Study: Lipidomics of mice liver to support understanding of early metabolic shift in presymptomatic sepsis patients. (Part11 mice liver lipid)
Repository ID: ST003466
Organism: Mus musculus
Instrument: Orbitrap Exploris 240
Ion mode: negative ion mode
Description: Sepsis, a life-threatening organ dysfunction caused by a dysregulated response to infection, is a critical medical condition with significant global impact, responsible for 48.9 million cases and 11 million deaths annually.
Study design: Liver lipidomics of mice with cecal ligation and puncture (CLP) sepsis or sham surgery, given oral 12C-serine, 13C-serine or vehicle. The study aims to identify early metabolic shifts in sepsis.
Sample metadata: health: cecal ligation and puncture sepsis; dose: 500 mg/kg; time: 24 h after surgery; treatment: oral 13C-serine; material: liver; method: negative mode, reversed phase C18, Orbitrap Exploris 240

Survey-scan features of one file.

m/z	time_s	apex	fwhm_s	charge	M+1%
752.510	130	1.3e5	3	-	-
503.155	130	1.2e5	5	1	51
542.179	130	1.2e5	4	1	30
501.154	130	1.1e5	5	-	-
459.290	130	1.1e5	5	-	-
446.845	130	1.1e5	7	-	-
486.193	130	1.0e5	5	-	-
412.192	130	1.0e5	5	1	36
305.215	130	8.5e4	3	-	-
488.155	130	8.5e4	6	-	-
507.149	130	8.5e4	3	-	-
619.058	130	8.3e4	3	-	-
735.521	130	7.8e4	3	-	-
802.096	130	6.9e4	3	-	-
490.156	130	6.8e4	4	-	-
740.125	130	6.7e4	3	-	-
787.426	130	6.5e4	3	-	-
502.156	130	6.4e4	5	-	-
621.056	130	6.0e4	3	-	-
491.359	130	5.6e4	4	1	44
570.846	130	2.6e5	16	1	13
584.284	130	1.1e5	5	1	40
452.139	130	9.7e4	6	-	-
508.816	130	7.6e4	6	-	-
208.977	130	6.7e4	19	-	-
654.808	130	6.1e4	10	-	-
319.889	130	5.6e4	8	-	-
500.156	131	7.7e4	6	-	-
479.138	131	6.7e4	8	-	-
515.115	132	7.5e4	9	-	-
465.207	132	3.4e5	3	1	29
489.245	132	1.8e5	7	-	-
437.212	132	1.4e5	4	-	-
439.096	132	1.3e5	3	1	27
521.082	132	1.2e5	3	-	-
563.149	132	1.2e5	3	1	28
631.136	132	9.3e4	4	1	37
699.122	132	9.2e4	3	-	-
437.100	132	7.9e4	4	-	-
703.473	132	7.2e4	3	-	-
